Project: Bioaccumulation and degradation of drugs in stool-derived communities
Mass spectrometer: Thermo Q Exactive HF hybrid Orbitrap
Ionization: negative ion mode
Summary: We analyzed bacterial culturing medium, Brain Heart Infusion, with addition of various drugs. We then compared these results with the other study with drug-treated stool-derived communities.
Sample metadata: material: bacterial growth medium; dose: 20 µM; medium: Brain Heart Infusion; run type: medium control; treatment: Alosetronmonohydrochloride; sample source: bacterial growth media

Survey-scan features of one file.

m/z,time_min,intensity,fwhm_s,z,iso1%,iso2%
477.197,1.12,2.0e5,3,-,-,-
475.182,1.12,1.8e5,4,-,-,-
568.299,1.12,1.8e5,13,-,-,-
202.108,1.13,8.5e5,6,1,13,-
101.024,1.13,6.8e5,7,-,-,-
269.114,1.13,2.3e5,34,-,-,-
455.215,1.14,1.3e6,4,1,22,-
147.029,1.14,1.2e6,8,1,8,-
327.029,1.14,2.9e5,6,-,-,-
263.080,1.14,2.2e5,6,-,-,-
228.069,1.14,1.3e5,7,-,-,-
103.003,1.14,1.3e6,2,-,-,-
290.034,1.14,3.5e5,6,-,-,-
196.072,1.14,2.3e5,6,-,-,-
186.077,1.14,2.2e5,8,-,-,-
317.135,1.14,1.9e5,5,-,-,-
367.112,1.14,1.6e5,6,-,-,-
272.162,1.14,1.4e5,5,-,-,-
430.183,1.14,1.3e5,4,-,-,-
230.067,1.15,4.7e5,8,-,-,-
179.038,1.15,3.3e5,11,-,-,-
238.049,1.15,2.0e5,8,-,-,-
201.051,1.15,1.8e5,6,-,-,-
174.077,1.16,1.5e6,5,1,7,-
168.066,1.16,1.1e6,7,-,-,-
316.065,1.16,2.6e5,6,-,-,-
502.231,1.16,2.4e5,6,-,-,-
228.100,1.16,2.3e5,7,-,-,-
256.119,1.16,2.1e5,9,-,-,-
248.078,1.16,2.0e5,9,-,-,-
227.117,1.16,2.0e5,3,-,-,-
296.125,1.16,1.8e5,8,-,-,-
377.168,1.16,1.4e5,12,-,-,-
203.997,1.16,5.0e5,8,-,-,-
169.061,1.16,1.6e5,6,-,-,-
210.088,1.16,1.4e5,8,-,-,-
307.094,1.16,1.3e5,4,-,-,-
182.093,1.18,3.5e5,7,-,-,-
171.946,1.18,3.3e5,16,-,-,-
353.025,1.18,1.3e5,12,-,-,-
211.072,1.19,1.4e6,5,-,-,-
273.146,1.19,1.9e5,9,-,-,-
376.164,1.19,4.3e5,17,-,-,-
314.115,1.19,1.4e5,4,-,-,-
175.061,1.20,6.3e5,11,-,-,-
364.152,1.20,2.2e5,5,-,-,-
335.092,1.20,2.2e5,10,-,-,-
326.111,1.20,2.0e5,6,-,-,-
378.161,1.20,1.6e5,16,-,-,-
424.150,1.20,1.5e5,15,-,-,-
213.124,1.21,7.4e5,13,1,13,-
80.916,1.21,6.6e5,2,-,-,-
258.092,1.21,3.9e5,6,-,-,-
157.011,1.21,1.7e5,8,-,-,-
164.035,1.21,1.4e5,11,-,-,-
154.098,1.21,1.3e5,6,-,-,-
78.918,1.21,1.1e6,2,-,-,-
229.083,1.21,1.4e5,24,-,-,-
310.097,1.22,2.6e5,8,-,-,-
112.964,1.22,2.0e5,10,-,-,-
126.055,1.22,1.4e5,15,-,-,-
362.111,1.22,1.4e5,9,-,-,-
199.072,1.22,1.3e5,10,-,-,-
204.041,1.23,1.2e6,5,1,10,-
403.184,1.23,2.1e5,15,-,-,-
239.077,1.23,1.9e5,5,-,-,-
160.051,1.23,1.6e5,5,-,-,-
317.948,1.23,1.5e5,4,-,-,-
206.012,1.23,2.4e5,13,-,-,-
113.024,1.24,2.7e5,12,-,-,-
113.007,1.24,1.8e5,3,-,-,-
319.945,1.24,1.7e5,5,-,-,-
320.125,1.25,6.0e5,8,1,22,-
226.119,1.25,5.7e5,9,-,-,-
149.045,1.25,5.1e5,5,-,-,-
89.039,1.25,3.6e5,5,-,-,-
195.051,1.25,3.0e5,5,-,-,-
131.034,1.25,2.6e5,6,-,-,-
354.046,1.25,2.5e5,5,-,-,-
356.044,1.25,2.4e5,4,-,-,-
228.971,1.25,1.4e5,11,-,-,-
299.115,1.26,1.3e6,9,1,18,-
345.121,1.26,5.1e5,9,-,-,-
381.039,1.26,4.9e5,7,1,19,-
527.226,1.26,1.9e5,10,-,-,-
454.181,1.26,1.8e5,16,-,-,-
259.055,1.27,1.7e5,4,-,-,-
379.041,1.28,5.5e5,7,1,16,-
309.046,1.28,2.4e5,7,-,-,-
311.044,1.28,2.3e5,7,-,-,-
321.070,1.28,1.9e5,6,-,-,-
333.083,1.28,1.7e5,8,-,-,-
270.073,1.28,1.6e5,7,-,-,-
289.002,1.28,7.6e5,6,1,12,-
287.004,1.28,7.5e5,7,-,-,-
435.188,1.28,4.6e5,5,1,17,-
226.986,1.28,3.7e5,4,-,-,-
224.988,1.28,3.0e5,4,-,-,-
373.173,1.28,2.9e5,4,-,-,-
309.028,1.28,2.6e5,9,-,-,-
307.030,1.28,2.2e5,9,-,-,-
338.136,1.28,1.9e5,6,-,-,-
215.067,1.28,1.6e5,11,-,-,-
183.113,1.29,5.3e5,14,-,-,-
257.114,1.29,5.1e5,23,1,12,-
276.120,1.29,2.3e5,4,-,-,-
61.987,1.31,6.2e5,6,-,-,-
227.170,1.31,1.7e5,3,-,-,-
89.040,1.31,1.7e5,4,-,-,-
450.188,1.31,1.6e5,8,-,-,-
239.140,1.31,1.5e5,6,-,-,-
100.933,1.32,9.7e5,3,-,-,-
177.040,1.32,6.1e5,14,-,-,-
358.162,1.32,3.0e5,6,-,-,-
227.109,1.32,2.3e5,5,-,-,-
145.050,1.32,2.0e5,23,-,-,-
224.763,1.32,1.4e5,10,-,-,-
163.006,1.32,1.3e5,7,-,-,-
341.135,1.32,1.3e5,7,-,-,-
314.172,1.33,5.8e5,20,-,-,-
204.051,1.33,5.7e5,8,-,-,-
380.146,1.33,5.6e5,5,1,20,-
341.191,1.33,4.9e5,16,-,-,-
394.098,1.33,4.8e5,8,-,-,-
250.057,1.33,4.8e5,8,-,-,-
294.689,1.33,4.7e5,7,-,-,-
396.096,1.33,4.5e5,9,-,-,-
251.023,1.33,2.3e5,10,-,-,-
335.110,1.33,2.1e5,4,-,-,-
292.691,1.33,2.1e5,6,-,-,-
206.789,1.33,2.1e5,11,-,-,-
229.976,1.33,2.0e5,4,-,-,-
261.109,1.33,1.9e5,4,-,-,-
331.655,1.33,1.8e5,6,-,-,-
298.684,1.33,1.7e5,4,-,-,-
375.605,1.33,1.7e5,6,-,-,-
275.981,1.33,1.6e5,6,-,-,-
341.054,1.33,1.6e5,6,-,-,-
444.181,1.33,1.6e5,14,-,-,-
285.708,1.33,1.5e5,9,-,-,-
230.969,1.33,1.4e5,9,-,-,-
61.987,1.33,6.7e5,2,-,-,-
182.045,1.33,4.8e5,7,-,-,-
296.686,1.33,4.5e5,8,-,-,-
250.739,1.33,4.0e5,9,-,-,-
140.985,1.33,2.1e5,20,-,-,-
329.657,1.33,1.8e5,4,-,-,-
248.741,1.33,1.7e5,9,-,-,-
471.246,1.33,1.4e5,5,-,-,-
287.705,1.33,1.4e5,8,-,-,-
280.104,1.33,1.4e5,7,-,-,-
341.015,1.33,1.3e5,4,-,-,-
285.976,1.34,6.0e5,5,-,-,-
252.737,1.34,2.8e5,8,-,-,-
198.038,1.34,1.7e5,6,-,-,-
182.824,1.34,1.3e5,9,-,-,-
283.978,1.35,7.2e5,5,-,-,-
171.040,1.35,6.9e5,5,-,-,-
331.012,1.35,4.3e5,7,-,-,-
285.065,1.35,2.9e5,9,-,-,-
240.028,1.35,2.5e5,9,-,-,-
297.028,1.35,2.1e5,8,-,-,-
289.012,1.35,1.9e5,10,-,-,-
505.167,1.35,1.6e5,8,-,-,-
204.791,1.35,1.3e5,12,-,-,-
115.920,1.35,1.1e6,16,-,-,-
197.093,1.35,2.8e5,15,-,-,-
222.764,1.35,1.7e5,11,-,-,-
214.974,1.35,1.3e5,4,-,-,-
257.024,1.35,1.3e5,8,-,-,-
212.977,1.35,1.3e5,3,-,-,-
329.014,1.36,4.6e5,6,-,-,-
114.019,1.36,3.9e5,8,-,-,-
196.061,1.36,1.8e5,6,-,-,-
507.165,1.36,1.8e5,8,-,-,-
290.136,1.36,1.6e5,4,-,-,-
343.013,1.36,1.6e5,5,-,-,-
219.077,1.37,7.2e5,8,1,15,-
241.002,1.37,5.3e5,4,-,-,-
296.097,1.37,4.6e5,9,-,-,-
477.199,1.37,4.2e5,9,1,28,-
339.001,1.37,1.5e5,3,-,-,-
281.998,1.37,1.5e5,8,-,-,-
100.933,1.38,9.8e5,13,-,-,-
144.923,1.38,6.4e5,33,-,-,-
239.003,1.38,5.0e5,4,-,-,-
250.091,1.38,4.1e5,8,-,-,-
199.108,1.38,3.5e5,13,-,-,-
387.189,1.38,3.4e5,5,-,-,-
356.146,1.38,3.3e5,4,-,-,-
307.012,1.38,2.7e5,3,-,-,-
227.038,1.38,2.5e5,11,-,-,-
305.014,1.38,2.3e5,4,-,-,-
160.080,1.38,1.6e5,6,-,-,-
287.994,1.38,1.6e5,10,-,-,-
474.246,1.38,1.3e5,6,-,-,-
243.098,1.38,1.1e6,8,1,11,-
61.987,1.38,6.2e5,2,-,-,-
202.017,1.38,3.6e5,8,-,-,-
142.050,1.38,2.8e5,12,-,-,-
